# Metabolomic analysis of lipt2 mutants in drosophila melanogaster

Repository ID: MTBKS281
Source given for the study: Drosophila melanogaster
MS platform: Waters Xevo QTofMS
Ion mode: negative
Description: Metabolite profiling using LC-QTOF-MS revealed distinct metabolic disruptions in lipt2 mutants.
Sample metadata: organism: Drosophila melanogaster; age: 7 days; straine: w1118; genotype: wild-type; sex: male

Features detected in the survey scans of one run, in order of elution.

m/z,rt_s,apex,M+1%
274.170,843,3.8e1,-
200.095,845,3.4e1,-
241.152,846,4.1e1,-
127.079,848,4.5e1,-
218.985,852,9.0e1,-
435.106,852,8.1e1,-
230.141,852,3.8e1,-
262.973,852,1.1e2,-
242.141,856,1.3e2,-
89.024,856,3.6e1,-
182.988,857,3.5e1,-
226.144,857,3.5e2,-
159.045,857,1.6e2,13
73.030,857,1.1e2,-
258.136,857,8.0e1,-
101.024,857,7.0e1,10
181.070,857,4.2e1,-
129.089,859,4.1e1,-
267.100,859,2.5e2,-
96.970,859,4.5e1,-
112.985,860,5.6e1,-
182.986,860,4.5e1,-
100.933,861,3.9e1,-
240.162,862,1.1e2,-
241.150,862,5.3e1,-
100.934,862,3.6e1,-
185.117,863,1.3e2,-
224.165,863,8.8e1,-
156.101,864,3.9e1,-
269.137,867,6.9e1,-
320.902,867,6.1e1,-
268.986,867,3.6e1,-
318.904,868,1.3e2,-
209.085,868,4.0e1,-
312.976,869,3.7e1,-
200.101,869,4.7e1,-
289.120,870,7.0e1,-
219.046,870,3.4e1,-
209.155,871,3.6e1,-
126.999,871,5.6e1,-
293.120,872,1.2e2,-
269.141,872,4.5e1,-
112.984,872,4.2e1,-
130.941,872,3.6e1,-
177.093,873,8.3e1,-
309.172,873,5.5e1,-
182.986,873,3.7e1,-
187.133,873,1.8e3,13
141.091,873,1.1e3,11
223.109,873,7.1e1,-
299.230,873,5.6e1,-
143.107,875,7.2e2,10
70.947,875,7.1e1,-
272.188,875,4.6e1,-
300.184,876,1.7e2,-
215.164,876,7.4e1,-
362.971,876,6.8e1,-
200.097,876,5.3e1,-
351.190,877,3.9e1,-
329.233,878,1.3e2,-
365.209,878,1.2e2,-
202.095,878,3.4e1,-
293.176,878,5.6e2,-
349.189,878,7.6e1,-
297.048,878,3.4e1,-
329.153,879,2.9e2,-
331.153,879,1.0e2,-
344.212,879,6.9e1,-
309.171,880,9.1e1,-
239.061,880,8.8e1,-
511.099,880,4.6e1,-
501.068,880,1.5e2,-
228.158,880,4.2e1,-
412.967,881,8.5e1,-
503.064,881,5.4e1,-
368.979,881,4.7e1,-
326.197,882,4.1e2,25
239.128,882,1.2e2,-
211.134,883,1.2e2,-
213.149,883,5.7e2,-
449.151,883,3.3e2,-
565.077,883,1.4e2,-
575.115,883,5.1e1,22
567.073,883,4.9e1,-
127.001,884,4.1e1,-
365.210,885,1.1e2,-
629.094,885,4.2e1,-
277.146,885,1.6e2,-
328.211,887,4.5e3,22
657.435,887,2.6e2,-
157.122,887,2.2e2,10
328.530,887,2.1e2,-
428.140,887,1.2e2,34
364.190,887,5.4e1,-
565.329,887,3.6e1,-
352.208,887,3.3e1,-
371.243,887,1.6e2,-
282.210,887,6.0e1,-
407.222,887,3.8e1,-
215.164,888,7.8e1,-
230.175,888,3.4e1,-
473.219,889,7.1e2,29
449.175,889,1.7e2,-
243.196,889,1.0e2,-
635.264,889,4.2e1,-
461.218,889,3.3e1,-
459.203,890,4.5e2,31
249.151,890,1.9e2,-
286.203,890,1.6e2,-
342.229,890,7.9e1,-
354.229,891,8.7e2,24
313.239,891,6.5e1,-
292.171,891,4.3e1,-
311.222,891,3.7e1,-
421.157,892,4.5e2,-
423.155,892,1.8e2,-
445.200,892,1.4e2,-
391.291,892,5.4e1,-
349.210,892,4.7e1,-
269.213,893,5.1e2,20
305.189,893,6.7e1,-
265.148,894,3.3e2,-
356.245,895,6.8e2,-
171.138,895,4.4e2,8
220.083,896,2.4e2,-
420.284,896,6.5e1,-
351.228,897,1.5e2,-
593.275,897,9.6e1,-
420.289,897,8.9e1,-
437.116,897,4.7e1,-
382.261,897,2.5e2,26
309.175,897,1.7e2,-
518.253,897,1.2e2,-
686.479,897,6.0e1,44
200.098,897,5.5e1,-
230.870,897,4.3e1,-
439.105,897,3.5e1,-
570.277,898,2.0e2,-
494.252,898,1.7e2,-
271.228,898,7.2e1,-
200.858,898,5.3e1,-
197.153,899,5.0e2,10
295.227,899,1.3e2,-
243.199,899,4.9e1,-
408.276,899,6.3e2,-
185.154,899,6.0e1,-
364.256,899,4.5e1,-
135.894,899,4.1e1,-
595.291,900,5.2e2,33
269.211,900,1.5e2,19
337.210,900,7.5e1,-
520.269,901,2.4e2,-
325.182,901,8.7e1,-
299.237,901,5.1e1,-
291.198,901,4.7e1,-
503.383,901,3.6e1,-
325.187,901,9.9e1,-
221.157,901,9.7e1,-
383.291,902,1.1e3,-
223.171,902,1.1e2,-
377.274,902,9.9e1,-
165.038,902,5.9e1,-
397.307,903,9.5e2,26
337.287,903,6.0e1,-
788.542,903,3.4e1,-
373.262,904,1.4e3,22
537.466,904,5.0e2,40
410.293,904,1.9e2,-
367.240,904,1.1e2,-
257.133,904,4.9e1,-
522.282,904,3.4e2,27
597.304,904,1.4e2,-
531.443,904,6.3e1,-
403.140,904,5.7e1,-
401.141,904,5.2e1,-
219.046,904,4.5e1,-
267.157,904,3.6e1,-
199.169,905,1.1e4,11
200.101,905,8.1e1,-
333.226,905,6.4e1,-
774.523,905,5.3e1,63
250.145,906,1.8e2,-
202.095,906,3.6e1,-
392.295,906,3.2e1,-
225.183,907,3.3e3,18
205.159,907,5.0e2,15
335.213,907,3.2e1,-
213.186,908,1.9e2,-
297.244,908,5.7e1,-
543.427,908,3.7e1,-
450.262,908,3.1e2,27
132.869,908,7.8e1,-
281.250,908,3.2e1,-
538.315,909,2.2e2,32
552.331,909,1.2e2,-
528.284,909,6.3e1,-
387.281,909,3.3e1,-
391.289,910,1.0e2,-
283.264,911,1.3e2,-
564.332,912,1.6e2,34
578.344,912,9.8e1,-
476.278,913,3.4e2,-
746.536,913,9.9e1,-
230.868,913,7.6e1,-
554.304,913,5.2e1,-
181.067,913,4.5e1,-
227.200,913,1.5e4,7
228.202,913,2.6e3,-
277.217,913,2.3e3,21
72.944,913,7.1e1,-
200.857,914,6.3e1,-
674.463,914,3.7e1,-
481.428,915,2.6e2,-
531.440,915,9.2e1,-
507.442,915,1.6e3,36
299.224,915,3.5e2,-
289.195,915,3.2e2,-
585.492,915,1.3e2,-
132.942,915,6.6e1,-
529.425,915,6.1e1,-
253.216,916,2.3e4,-
307.228,916,2.1e3,21
367.245,916,2.8e2,-
217.047,916,2.1e2,-
101.934,916,1.7e2,-
369.240,916,1.2e2,-
712.494,916,8.1e1,56
219.044,916,7.3e1,-
98.939,916,7.2e1,-
753.556,916,4.6e1,-
241.217,917,6.5e2,17
691.396,917,4.0e1,-
533.457,918,2.6e2,-
795.587,918,8.8e1,76
478.293,918,3.2e2,-
363.229,918,2.2e2,-
325.237,918,1.6e2,-
377.280,918,1.1e2,-
365.229,918,7.3e1,-
284.279,918,3.5e1,-
132.900,918,3.4e1,-
559.472,919,8.3e2,-
315.211,919,5.1e2,20
283.269,919,1.4e2,-
611.509,919,1.1e2,-
754.556,919,3.2e1,-
279.232,920,1.5e4,19
267.233,920,6.8e2,20
566.347,920,5.1e1,-
580.366,920,3.6e1,-
535.471,921,6.4e1,-
389.245,922,7.1e1,-
200.097,922,4.1e1,-
511.473,923,1.2e3,37
301.239,923,3.7e2,-
291.212,923,2.6e2,-
369.244,923,1.2e2,-
587.509,923,1.2e2,-
181.068,923,3.5e1,-
255.233,924,1.7e4,16
795.599,924,1.0e2,-
368.249,924,7.8e1,-
481.330,924,5.2e1,-
100.933,925,1.4e3,-
130.943,925,1.2e3,14
537.489,925,6.7e2,40
795.591,925,9.5e1,-
128.949,925,8.4e1,-
219.045,925,6.9e1,-
797.597,925,6.9e1,-
539.504,925,6.8e1,-
102.934,925,6.0e1,-
753.543,925,5.6e1,-
563.504,926,1.1e3,38
317.226,926,5.5e2,17
613.525,926,1.2e2,-
381.261,926,1.0e2,31
627.546,926,6.8e1,-
153.869,926,4.6e1,-
349.238,926,4.0e1,-
700.498,926,3.4e1,-
281.248,927,1.5e4,18
327.255,927,2.5e2,-
269.247,927,3.6e2,22
284.271,927,8.0e1,-
439.357,929,3.4e1,-
391.287,931,1.4e2,23
377.269,931,9.6e1,37
401.289,931,4.5e1,-
295.264,931,7.2e1,30
200.858,932,1.0e2,-
230.869,932,7.8e1,-
615.533,934,3.4e1,-
778.468,935,5.6e1,51
283.262,936,5.1e3,22
283.556,936,3.4e2,-
567.535,936,2.7e2,43
329.270,936,1.8e2,22
285.276,936,1.7e2,-
319.242,936,1.2e2,27
102.933,936,4.3e1,-
134.894,936,5.3e2,12
132.898,936,3.9e1,-
351.251,936,3.2e1,-
309.280,938,1.4e2,-
805.482,941,9.0e1,-
688.492,943,1.8e2,45
780.482,943,5.6e1,-
297.277,943,3.3e1,-
832.494,945,3.7e1,-
831.502,946,6.1e1,-
776.545,948,3.9e1,-
459.324,948,3.2e1,-
403.304,948,6.1e1,-
417.319,948,4.0e1,-
393.280,948,3.4e1,-
230.868,950,8.3e1,-
857.526,950,8.0e1,-
135.893,952,3.4e1,-
807.504,953,5.8e1,-
284.267,953,4.5e1,-
782.500,953,4.4e1,-
714.507,953,1.1e2,-
307.230,953,5.0e1,-
311.296,954,1.4e2,-
495.304,954,1.1e2,43
200.096,954,5.7e1,-
459.327,955,1.3e2,-
505.333,955,7.1e1,-
833.523,955,1.7e2,53
405.310,955,3.4e1,-
833.514,957,1.9e2,47
256.238,957,3.3e1,-
715.513,957,4.9e1,-
217.047,958,3.8e1,-
758.498,959,5.2e1,-
802.562,959,4.9e1,-
859.535,962,9.0e1,-
132.942,963,3.2e1,-
784.512,964,3.4e1,52
281.245,966,5.6e1,-
571.459,966,3.6e1,-
256.240,968,4.1e1,-
128.950,971,3.8e1,-
230.870,972,8.3e1,-
740.533,973,4.0e1,52
256.236,974,3.5e1,-
459.330,976,7.5e1,-
284.268,976,4.4e1,-
460.325,976,3.6e1,-
284.263,980,4.3e1,-
591.282,983,6.7e1,51
495.302,984,6.4e1,-
253.215,984,3.5e1,-
230.868,985,9.8e1,-
591.274,985,6.2e1,55
141.016,986,3.2e1,-
230.866,994,8.6e1,24
797.599,995,3.2e1,-
281.249,995,5.9e1,-
127.003,996,3.5e1,-
255.233,997,1.7e2,-
200.858,999,1.0e2,-
892.579,999,3.5e1,-
797.588,1001,3.1e1,71
283.264,1002,1.9e2,-
256.234,1002,3.4e1,-
459.324,1002,3.4e1,-
495.306,1004,1.6e2,32
307.229,1004,5.0e1,-
217.048,1005,3.4e1,-
716.526,1006,5.2e1,-
891.573,1009,5.3e1,61
128.951,1010,4.1e1,-
136.892,1012,4.7e1,-
660.462,1013,7.0e1,-
795.596,1013,6.7e1,-
753.542,1014,3.7e1,-
284.264,1015,4.2e1,-
92.929,1015,3.3e1,-
284.267,1016,3.9e1,-
136.887,1016,3.9e1,-
796.599,1016,3.7e1,-
89.024,1018,2.6e2,-
70.946,1018,8.7e1,-
72.944,1018,6.0e1,-
200.094,1018,5.4e1,-
797.591,1018,3.6e1,-
686.478,1019,1.0e2,-
128.949,1019,3.2e1,-
132.943,1020,3.1e1,-
112.985,1020,2.8e2,-
116.972,1020,1.2e2,-
181.069,1020,1.0e2,-
141.014,1021,4.6e3,-
127.000,1021,1.3e3,6
305.022,1021,6.2e2,11
387.025,1021,4.2e2,-
59.014,1021,3.2e2,4
291.007,1021,2.9e2,-
